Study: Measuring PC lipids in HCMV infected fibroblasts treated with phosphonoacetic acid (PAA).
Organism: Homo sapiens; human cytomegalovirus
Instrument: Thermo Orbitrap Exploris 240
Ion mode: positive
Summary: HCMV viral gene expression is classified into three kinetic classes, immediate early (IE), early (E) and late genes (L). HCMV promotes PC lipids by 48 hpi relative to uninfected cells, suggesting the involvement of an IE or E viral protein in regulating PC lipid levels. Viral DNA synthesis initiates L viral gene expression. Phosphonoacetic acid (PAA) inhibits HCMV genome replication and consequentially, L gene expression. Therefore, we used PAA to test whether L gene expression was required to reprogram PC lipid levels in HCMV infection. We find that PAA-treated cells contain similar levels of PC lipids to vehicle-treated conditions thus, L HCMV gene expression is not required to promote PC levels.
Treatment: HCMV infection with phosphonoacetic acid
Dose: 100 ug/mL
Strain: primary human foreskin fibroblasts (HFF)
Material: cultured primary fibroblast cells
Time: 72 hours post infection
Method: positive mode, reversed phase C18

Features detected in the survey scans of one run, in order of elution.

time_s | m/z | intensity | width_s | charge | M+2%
960 | 510.0521 | 1.1e5 | 18 | - | -
960 | 753.5681 | 8.9e4 | 36 | - | -
960 | 862.6468 | 7.5e4 | 13 | - | -
960 | 612.1829 | 6.6e4 | 12 | - | -
960 | 547.4182 | 6.3e4 | 7 | - | -
961 | 560.4306 | 1.4e5 | 25 | - | -
962 | 533.4392 | 9.5e4 | 103 | - | -
962 | 550.4101 | 6.9e4 | 5 | - | -
963 | 591.4363 | 1.1e5 | 38 | - | -
963 | 236.1726 | 8.1e4 | 15 | - | -
963 | 310.9129 | 7.4e4 | 14 | - | -
964 | 726.5021 | 9.6e4 | 20 | - | -
964 | 564.4257 | 6.5e4 | 25 | - | -
964 | 574.4462 | 6.2e4 | 22 | - | -
965 | 687.2014 | 6.8e4 | 8 | - | -
966 | 530.4202 | 1.1e5 | 35 | - | -
966 | 707.4910 | 8.4e4 | 27 | - | -
966 | 680.7027 | 7.3e4 | 35 | - | -
966 | 821.1902 | 6.7e4 | 8 | - | -
967 | 544.1374 | 9.7e4 | 12 | - | -
967 | 547.4183 | 7.0e4 | 16 | - | -
968 | 436.3420 | 1.8e5 | 45 | - | -
968 | 702.8630 | 9.2e4 | 31 | - | -
968 | 443.2195 | 8.6e4 | 14 | - | -
968 | 217.1070 | 7.4e4 | 24 | - | -
969 | 241.2218 | 6.3e4 | 15 | - | -
970 | 237.1960 | 6.6e4 | 32 | - | -
970 | 266.2226 | 6.5e4 | 20 | - | -
970 | 592.4571 | 6.4e4 | 15 | - | -
971 | 300.0723 | 8.3e4 | 26 | - | -
971 | 209.1648 | 6.4e4 | 9 | - | -
972 | 507.3872 | 2.8e5 | 168 | - | -
973 | 691.4051 | 8.2e4 | 22 | - | -
974 | 238.1671 | 6.6e4 | 24 | - | -
975 | 582.8621 | 7.8e4 | 31 | - | -
976 | 540.4467 | 7.6e4 | 29 | - | -
977 | 862.6472 | 6.8e4 | 12 | - | -
978 | 556.2547 | 6.8e4 | 13 | - | -
978 | 262.1519 | 6.4e4 | 12 | - | -
979 | 561.1591 | 9.1e4 | 39 | - | -
979 | 236.1725 | 7.5e4 | 44 | - | -
979 | 443.2194 | 6.1e4 | 7 | - | -
980 | 468.3888 | 7.5e4 | 13 | - | -
981 | 872.6509 | 7.4e4 | 17 | - | -
981 | 508.3896 | 6.4e4 | 6 | - | -
982 | 561.4344 | 7.1e4 | 7 | - | -
982 | 550.4096 | 7.0e4 | 6 | - | -
983 | 577.4207 | 1.1e5 | 31 | - | -
983 | 251.1642 | 7.6e4 | 95 | - | -
984 | 687.2019 | 8.0e4 | 24 | - | -
984 | 520.4357 | 6.5e4 | 10 | - | -
985 | 227.2063 | 7.6e4 | 7 | - | -
985 | 556.4416 | 7.5e4 | 62 | - | -
986 | 570.4573 | 1.1e5 | 57 | - | -
986 | 576.4616 | 7.1e4 | 13 | - | -
986 | 298.2113 | 6.8e4 | 7 | - | -
989 | 564.4257 | 6.4e4 | 14 | - | -
990 | 596.6087 | 8.0e4 | 36 | - | -
990 | 252.2070 | 6.0e4 | 10 | - | -
992 | 213.2043 | 1.0e5 | 41 | - | -
992 | 489.3129 | 9.9e4 | 42 | - | -
992 | 562.4464 | 9.8e4 | 103 | - | -
992 | 482.0204 | 7.9e4 | 12 | - | -
992 | 733.4523 | 7.7e4 | 14 | - | -
993 | 871.6474 | 1.6e5 | 14 | 1 | -
993 | 530.4201 | 9.5e4 | 30 | - | -
993 | 804.6046 | 7.8e4 | 13 | - | -
994 | 266.2227 | 6.9e4 | 17 | - | -
994 | 545.4391 | 6.8e4 | 34 | - | -
996 | 815.5850 | 8.2e4 | 7 | - | -
996 | 531.4620 | 6.7e4 | 5 | - | -
997 | 578.4413 | 8.8e4 | 41 | - | -
998 | 312.3261 | 9.7e4 | 25 | - | -
998 | 438.3789 | 7.3e4 | 18 | - | -
999 | 705.4208 | 9.6e4 | 50 | - | -
999 | 489.3128 | 8.5e4 | 26 | - | -
999 | 765.6078 | 6.8e4 | 7 | - | -
999 | 533.4027 | 6.8e4 | 44 | - | -
999 | 496.0364 | 6.6e4 | 15 | - | -
999 | 547.4183 | 6.5e4 | 17 | - | -
1000 | 482.0207 | 6.8e4 | 6 | - | -
1001 | 384.3472 | 6.4e4 | 13 | - | -
1002 | 702.8630 | 8.1e4 | 25 | - | -
1002 | 908.2580 | 7.9e4 | 32 | - | -
1002 | 738.5494 | 7.7e4 | 30 | - | -
1002 | 907.2598 | 7.1e4 | 7 | - | -
1003 | 468.0050 | 8.9e4 | 43 | - | -
1003 | 612.1825 | 6.5e4 | 35 | - | -
1004 | 562.2813 | 9.0e4 | 7 | - | -
1005 | 453.3668 | 1.3e5 | 41 | - | -
1005 | 610.6243 | 7.2e4 | 14 | - | -
1005 | 210.1853 | 7.1e4 | 23 | - | -
1005 | 779.5565 | 7.0e4 | 12 | - | -
1005 | 237.1961 | 6.6e4 | 56 | - | -
1005 | 389.2690 | 6.2e4 | 9 | - | -
1006 | 719.4359 | 8.4e4 | 13 | - | -
1008 | 562.4462 | 9.1e4 | 8 | - | -
1008 | 779.5924 | 6.6e4 | 6 | - | -
1008 | 224.0869 | 6.5e4 | 12 | - | -
1009 | 430.3891 | 1.5e5 | 57 | - | -
1009 | 558.4514 | 1.1e5 | 44 | - | -
1009 | 304.2288 | 7.0e4 | 36 | - | -
1009 | 582.8618 | 6.7e4 | 13 | - | -
1010 | 362.9261 | 6.6e4 | 14 | - | -
1012 | 248.0255 | 1.1e5 | 23 | - | -
1012 | 209.0808 | 8.2e4 | 37 | - | -
1013 | 564.4257 | 7.7e4 | 9 | - | -
1014 | 699.2559 | 9.4e4 | 199 | - | -
1015 | 685.4357 | 6.9e4 | 36 | - | -
1015 | 207.1856 | 6.5e4 | 18 | - | -
1016 | 279.0932 | 1.7e5 | 10 | - | -
1016 | 610.6249 | 7.4e4 | 8 | - | -
1016 | 399.1779 | 6.9e4 | 20 | - | -
1016 | 498.2435 | 6.8e4 | 15 | - | -
1016 | 712.4854 | 6.3e4 | 13 | - | -
1016 | 241.2218 | 6.2e4 | 18 | - | -
1016 | 576.2970 | 6.1e4 | 15 | - | -
1018 | 561.1598 | 8.2e4 | 9 | - | -
1018 | 815.5850 | 6.1e4 | 6 | - | -
1019 | 872.6502 | 8.2e4 | 8 | - | -
1019 | 561.4337 | 7.0e4 | 39 | - | -
1020 | 394.3465 | 8.5e4 | 7 | - | -
1020 | 680.7031 | 7.7e4 | 9 | - | -
1020 | 540.4468 | 6.6e4 | 16 | - | -
1021 | 467.4934 | 1.0e5 | 40 | - | -
1021 | 216.1958 | 1.0e5 | 18 | - | -
1021 | 562.4465 | 9.0e4 | 13 | - | -
1022 | 677.3894 | 6.7e4 | 8 | - | -
1022 | 600.4672 | 6.3e4 | 10 | - | -
1023 | 660.6140 | 9.2e4 | 22 | - | -
1023 | 468.3892 | 6.3e4 | 13 | - | -
1024 | 592.4573 | 7.2e4 | 18 | - | -
1025 | 733.4517 | 6.9e4 | 40 | - | -
1026 | 496.0364 | 8.3e4 | 8 | - | -
1027 | 355.0699 | 8.7e4 | 24 | - | -
1027 | 578.4413 | 8.2e4 | 9 | - | -
1027 | 564.4263 | 6.9e4 | 10 | - | -
1028 | 515.8911 | 9.4e4 | 40 | - | -
1028 | 738.5496 | 9.1e4 | 73 | - | -
1029 | 726.5017 | 1.1e5 | 18 | - | -
1029 | 362.9261 | 6.9e4 | 15 | - | -
1029 | 467.3825 | 9.2e4 | 20 | - | -
1029 | 217.1071 | 6.1e4 | 8 | - | -
1030 | 227.2063 | 6.6e4 | 6 | - | -
1030 | 700.2532 | 6.0e4 | 10 | - | -
1031 | 207.1855 | 9.7e4 | 14 | - | -
1032 | 680.7025 | 9.5e4 | 14 | - | -
1032 | 422.3265 | 8.3e4 | 52 | - | -
1032 | 575.1749 | 8.0e4 | 46 | - | -
1032 | 687.2017 | 8.0e4 | 22 | - | -
1032 | 779.5567 | 7.8e4 | 13 | - | -
1032 | 298.2110 | 6.5e4 | 6 | - | -
1033 | 311.2345 | 1.3e5 | 7 | - | -
1033 | 238.1025 | 1.3e5 | 28 | - | -
1033 | 306.2903 | 1.2e5 | 5 | - | -
1033 | 533.4025 | 8.3e4 | 8 | - | -
1033 | 371.1015 | 8.2e4 | 67 | - | -
1033 | 512.4157 | 6.3e4 | 9 | - | -
1033 | 482.0202 | 6.2e4 | 16 | - | -
1034 | 544.1377 | 8.4e4 | 27 | - | -
1034 | 800.5939 | 8.2e4 | 7 | - | -
1034 | 210.1852 | 7.8e4 | 24 | - | -
1034 | 266.2227 | 6.2e4 | 25 | - | -
1035 | 289.2097 | 1.9e5 | 170 | - | -
1035 | 545.4392 | 1.0e5 | 36 | - | -
1035 | 574.4465 | 8.7e4 | 32 | - | -
1036 | 592.4572 | 9.0e4 | 8 | - | -
1036 | 562.2812 | 7.7e4 | 26 | - | -
1036 | 712.4862 | 7.7e4 | 15 | - | -
1036 | 258.2700 | 6.7e4 | 28 | - | -
1037 | 546.4150 | 2.1e5 | 104 | 1 | -
1037 | 438.3786 | 9.8e4 | 50 | - | -
1037 | 719.4362 | 7.6e4 | 8 | - | -
1038 | 562.4463 | 1.0e5 | 119 | - | -
1038 | 221.1172 | 9.1e4 | 30 | - | -
1039 | 687.2014 | 8.7e4 | 7 | - | -
1039 | 533.4026 | 8.3e4 | 7 | - | -
1039 | 578.4412 | 7.4e4 | 12 | - | -
1039 | 209.1647 | 6.0e4 | 8 | - | -
1039 | 520.4356 | 6.0e4 | 8 | - | -
1040 | 453.4777 | 9.1e4 | 18 | - | -
1040 | 547.1434 | 6.7e4 | 6 | - | -
1041 | 614.4830 | 9.9e4 | 116 | - | -
1042 | 531.4619 | 7.0e4 | 11 | - | -
1042 | 780.5682 | 6.9e4 | 13 | - | -
1044 | 577.4208 | 1.1e5 | 37 | - | -
1044 | 241.2218 | 8.2e4 | 18 | - | -
1044 | 712.4866 | 6.6e4 | 14 | - | -
1044 | 536.1652 | 6.4e4 | 10 | - | -
1045 | 862.6469 | 1.0e5 | 29 | - | -
1046 | 230.2114 | 6.1e4 | 27 | - | -
1046 | 223.1806 | 6.1e4 | 15 | - | -
1047 | 626.2824 | 1.1e5 | 9 | - | -
1048 | 447.3466 | 1.2e5 | 61 | - | -
1048 | 660.6137 | 9.2e4 | 10 | - | -
1048 | 468.3890 | 6.8e4 | 24 | - | -
1049 | 266.2227 | 7.2e4 | 11 | - | -
1050 | 691.4049 | 8.0e4 | 13 | - | -
1050 | 298.2113 | 8.0e4 | 33 | - | -
1051 | 239.2249 | 1.9e5 | 14 | - | -
1051 | 311.2945 | 6.8e4 | 23 | - | -
1051 | 556.2552 | 6.5e4 | 7 | - | -
1052 | 694.7185 | 1.2e5 | 50 | - | -
1052 | 544.1372 | 8.2e4 | 7 | - | -
1053 | 251.1642 | 8.6e4 | 41 | - | -
1053 | 561.4343 | 7.4e4 | 6 | - | -
1053 | 677.3892 | 6.7e4 | 10 | - | -
1054 | 767.5837 | 1.7e5 | 8 | - | -
1054 | 518.3837 | 1.4e5 | 33 | - | -
1054 | 236.1727 | 8.4e4 | 4 | - | -
1054 | 394.3467 | 6.6e4 | 13 | - | -
1055 | 220.2059 | 8.0e4 | 11 | - | -
1055 | 507.4238 | 6.3e4 | 8 | - | -
1056 | 531.4621 | 7.0e4 | 10 | - | -
1056 | 536.1652 | 6.2e4 | 6 | - | -
1056 | 753.5682 | 1.2e5 | 38 | - | -
1056 | 547.4184 | 7.7e4 | 11 | - | -
1057 | 533.4030 | 7.5e4 | 14 | - | -
1057 | 586.5037 | 7.4e4 | 7 | - | -
1058 | 303.2253 | 4.5e5 | 331 | - | -
1058 | 520.3993 | 1.6e5 | 5 | - | -
1059 | 212.2009 | 3.9e5 | 605 | - | -
1059 | 562.4017 | 1.3e5 | 16 | - | -
1059 | 520.4355 | 8.2e4 | 13 | - | -
1059 | 695.7219 | 7.6e4 | 9 | - | -
1059 | 227.2064 | 6.8e4 | 10 | - | -
1059 | 578.4412 | 6.0e4 | 11 | - | -
1060 | 804.6053 | 9.2e4 | 9 | - | -
1063 | 533.4392 | 9.7e4 | 111 | - | -
1063 | 680.7026 | 7.6e4 | 9 | - | -
1063 | 640.6623 | 6.6e4 | 12 | - | -
1064 | 726.5021 | 9.5e4 | 21 | - | -
1064 | 564.4256 | 6.2e4 | 8 | - | -
1065 | 590.4780 | 1.3e5 | 22 | - | -
1065 | 355.0699 | 8.7e4 | 39 | - | -
1065 | 459.4233 | 6.7e4 | 9 | - | -
1065 | 519.3873 | 6.1e4 | 7 | - | -
1065 | 561.1590 | 6.0e4 | 9 | - | -
1066 | 719.4360 | 1.1e5 | 42 | - | -
1066 | 530.4201 | 1.0e5 | 22 | - | -
1066 | 712.4861 | 9.9e4 | 10 | - | -
1066 | 306.2903 | 9.4e4 | 37 | - | -
1066 | 467.4932 | 8.6e4 | 14 | - | -
1066 | 610.6244 | 8.2e4 | 39 | - | -
1066 | 485.4675 | 6.3e4 | 23 | - | -
1067 | 206.1902 | 1.3e5 | 4 | - | -
1067 | 304.2285 | 7.2e4 | 16 | - | -
1067 | 556.2547 | 6.9e4 | 17 | - | -
1068 | 835.2393 | 1.0e5 | 44 | - | -
1068 | 562.2815 | 6.5e4 | 7 | - | -
1069 | 724.5339 | 9.9e4 | 94 | - | -
1070 | 213.2043 | 8.9e4 | 14 | - | -
1070 | 227.2062 | 8.2e4 | 25 | - | -
1070 | 563.4048 | 6.3e4 | 9 | - | -
1071 | 489.3131 | 1.1e5 | 14 | - | -
1071 | 467.3825 | 9.7e4 | 36 | - | -
1071 | 512.4156 | 8.4e4 | 51 | - | -
1071 | 584.4726 | 7.2e4 | 7 | - | -
1071 | 908.2586 | 7.1e4 | 11 | - | -
1071 | 548.3862 | 6.0e4 | 14 | - | -
1072 | 266.2227 | 7.2e4 | 41 | - | -
1073 | 872.6508 | 9.9e4 | 54 | - | -
1073 | 815.5855 | 7.0e4 | 15 | - | -
1074 | 612.1820 | 7.8e4 | 64 | - | -
1075 | 211.1936 | 1.2e5 | 65 | - | -
1075 | 438.3785 | 1.1e5 | 16 | - | -
1075 | 251.1641 | 6.7e4 | 24 | - | -
1075 | 575.1750 | 6.6e4 | 7 | - | -
1076 | 312.3261 | 1.2e5 | 62 | - | -
1076 | 544.1373 | 7.8e4 | 22 | - | -
1076 | 800.5943 | 7.7e4 | 47 | - | -
1076 | 780.5681 | 7.1e4 | 14 | - | -
1076 | 576.4622 | 6.0e4 | 10 | - | -
1077 | 453.4778 | 9.4e4 | 35 | - | -
1077 | 230.2114 | 7.7e4 | 33 | - | -
1077 | 223.1805 | 6.4e4 | 14 | - | -
1079 | 556.4418 | 1.3e5 | 5 | - | -
1079 | 691.4048 | 8.0e4 | 15 | - | -
1079 | 468.3892 | 7.5e4 | 17 | - | -
1079 | 733.4515 | 6.4e4 | 18 | - | -
1080 | 906.2593 | 9.3e4 | 119 | - | -
1080 | 592.4575 | 6.6e4 | 14 | - | -
1080 | 762.2189 | 6.0e4 | 13 | - | -
1081 | 496.4200 | 8.3e4 | 61 | - | -
1082 | 225.2092 | 1.9e5 | 141 | - | -
1082 | 578.4414 | 7.5e4 | 23 | - | -
1082 | 640.6624 | 7.3e4 | 9 | - | -
1082 | 238.1671 | 6.4e4 | 9 | - | -
1082 | 596.6086 | 1.0e5 | 30 | - | -
1082 | 533.4027 | 6.9e4 | 7 | - | -
1082 | 907.2596 | 6.8e4 | 13 | - | -
1083 | 207.1856 | 9.1e4 | 41 | - | -
1083 | 445.1197 | 7.2e4 | 13 | - | -
1083 | 262.1520 | 6.8e4 | 10 | - | -
1083 | 384.3471 | 6.6e4 | 7 | - | -
1083 | 300.0722 | 6.5e4 | 29 | - | -
1083 | 600.4671 | 6.3e4 | 13 | - | -
1085 | 240.2323 | 1.1e5 | 44 | - | -
1085 | 463.4262 | 6.2e4 | 7 | - | -
1086 | 466.3799 | 6.1e5 | 704 | - | -
1086 | 556.2543 | 7.9e4 | 11 | - | -
1086 | 862.6473 | 6.4e4 | 19 | - | -
1087 | 724.5337 | 8.0e4 | 28 | - | -
1088 | 705.4206 | 1.2e5 | 17 | - | -
1089 | 371.1014 | 8.3e4 | 34 | - | -
1089 | 566.8884 | 6.4e4 | 7 | - | -
1090 | 520.4359 | 1.0e5 | 24 | - | -
1090 | 241.2218 | 7.4e4 | 12 | - | -
1090 | 213.2042 | 6.2e4 | 33 | - | -
1091 | 712.4862 | 6.2e4 | 15 | - | -
1092 | 762.2186 | 6.2e4 | 14 | - | -
1093 | 610.6241 | 9.1e4 | 9 | - | -
1093 | 545.4392 | 8.7e4 | 36 | - | -
1094 | 804.6045 | 6.5e4 | 18 | - | -
1096 | 533.4026 | 8.6e4 | 40 | - | -
1096 | 221.1173 | 8.5e4 | 13 | - | -
1096 | 687.2019 | 7.9e4 | 12 | - | -
1097 | 626.2816 | 9.9e4 | 19 | - | -
1099 | 431.2377 | 8.5e4 | 18 | - | -
1099 | 467.3826 | 8.0e4 | 14 | - | -
1100 | 324.2467 | 1.3e5 | 15 | - | -
1100 | 355.0698 | 7.3e4 | 8 | - | -
1100 | 707.4911 | 6.8e4 | 24 | - | -
1100 | 467.8371 | 6.7e4 | 12 | - | -
1101 | 680.7030 | 7.9e4 | 35 | - | -
1103 | 906.2592 | 8.2e4 | 14 | - | -
1103 | 379.9166 | 7.1e4 | 20 | - | -
1103 | 251.1641 | 7.0e4 | 29 | - | -
1103 | 564.4259 | 7.0e4 | 13 | - | -
1103 | 642.5661 | 6.9e4 | 12 | - | -
1106 | 556.2549 | 6.9e4 | 8 | - | -
1107 | 447.3469 | 8.0e4 | 13 | - | -
1107 | 907.2595 | 6.4e4 | 14 | - | -
1108 | 283.2630 | 1.2e5 | 23 | - | -
1108 | 217.1070 | 7.2e4 | 12 | - | -
1109 | 872.6508 | 1.0e5 | 25 | - | -
1109 | 614.4832 | 1.0e5 | 23 | - | -
1109 | 780.5675 | 7.2e4 | 15 | - | -
1109 | 536.1652 | 7.1e4 | 21 | - | -
1110 | 591.4364 | 1.2e5 | 49 | - | -
1110 | 691.4051 | 8.8e4 | 33 | - | -
1110 | 738.5494 | 7.7e4 | 16 | - | -
1110 | 468.3894 | 7.4e4 | 12 | - | -
1111 | 610.6243 | 7.6e4 | 13 | - | -
1111 | 544.1374 | 6.7e4 | 10 | - | -
1112 | 815.5849 | 1.0e5 | 20 | - | -
1112 | 540.4467 | 9.2e4 | 27 | - | -
1112 | 592.4569 | 7.1e4 | 9 | - | -
1112 | 215.2200 | 6.0e4 | 13 | - | -
1113 | 520.4359 | 7.6e4 | 11 | - | -
1113 | 561.4341 | 6.6e4 | 7 | - | -
1115 | 778.5898 | 1.2e5 | 24 | - | -
1115 | 512.4153 | 1.0e5 | 13 | - | -
1115 | 574.4466 | 9.4e4 | 16 | - | -
1116 | 312.3261 | 1.1e5 | 6 | - | -
1116 | 596.6090 | 8.1e4 | 30 | - | -
1117 | 700.2531 | 9.7e4 | 20 | - | -
1118 | 779.5926 | 6.8e4 | 21 | - | -
1119 | 576.4621 | 7.0e4 | 5 | - | -
1120 | 444.4045 | 9.2e4 | 24 | - | -
1120 | 431.2379 | 9.0e4 | 12 | - | -
1120 | 624.2360 | 8.9e4 | 58 | - | -
1120 | 762.2189 | 6.8e4 | 9 | - | -
1120 | 217.1071 | 6.3e4 | 13 | - | -
1122 | 536.1654 | 9.0e4 | 10 | - | -
1122 | 610.6246 | 8.1e4 | 16 | - | -
1123 | 443.2196 | 7.1e4 | 18 | - | -
1123 | 452.3942 | 6.0e4 | 6 | - | -
1125 | 489.3129 | 9.9e4 | 51 | - | -
1125 | 236.1726 | 7.8e4 | 48 | - | -
1126 | 558.4515 | 9.8e4 | 57 | - | -
1126 | 575.1746 | 7.6e4 | 14 | - | -
1126 | 355.0697 | 7.1e4 | 24 | - | -
1127 | 467.3824 | 8.1e4 | 42 | - | -
1127 | 544.1375 | 6.6e4 | 20 | - | -
1127 | 216.1958 | 6.2e4 | 22 | - | -
1128 | 200.2009 | 6.4e5 | 608 | - | -
1128 | 906.2594 | 8.3e4 | 37 | 1 | 76
1128 | 215.2198 | 6.2e4 | 19 | - | -
1128 | 498.2438 | 6.0e4 | 6 | - | -
1129 | 266.2226 | 9.0e4 | 32 | - | -
1129 | 593.5976 | 8.2e4 | 53 | - | -
1129 | 611.1846 | 8.1e4 | 48 | - | -
1129 | 507.4234 | 7.7e4 | 21 | - | -
1129 | 262.0503 | 6.8e4 | 33 | - | -
1129 | 584.4733 | 6.3e4 | 10 | - | -
1132 | 485.4676 | 6.8e4 | 12 | - | -
1133 | 447.3466 | 1.1e5 | 51 | - | -
1133 | 700.2533 | 6.1e4 | 7 | - | -
1134 | 310.2311 | 5.2e5 | 560 | - | -
1134 | 279.0933 | 1.6e5 | 17 | - | -
1134 | 207.1855 | 9.1e4 | 32 | - | -
1134 | 815.5853 | 7.5e4 | 6 | - | -
1134 | 574.4463 | 7.5e4 | 22 | - | -
1135 | 419.3157 | 1.1e5 | 49 | - | -
1135 | 531.4619 | 8.3e4 | 10 | - | -
1135 | 872.6512 | 8.0e4 | 13 | - | -
1135 | 540.4467 | 8.0e4 | 6 | - | -
1135 | 561.4338 | 7.6e4 | 19 | - | -
1135 | 592.4569 | 6.6e4 | 10 | - | -
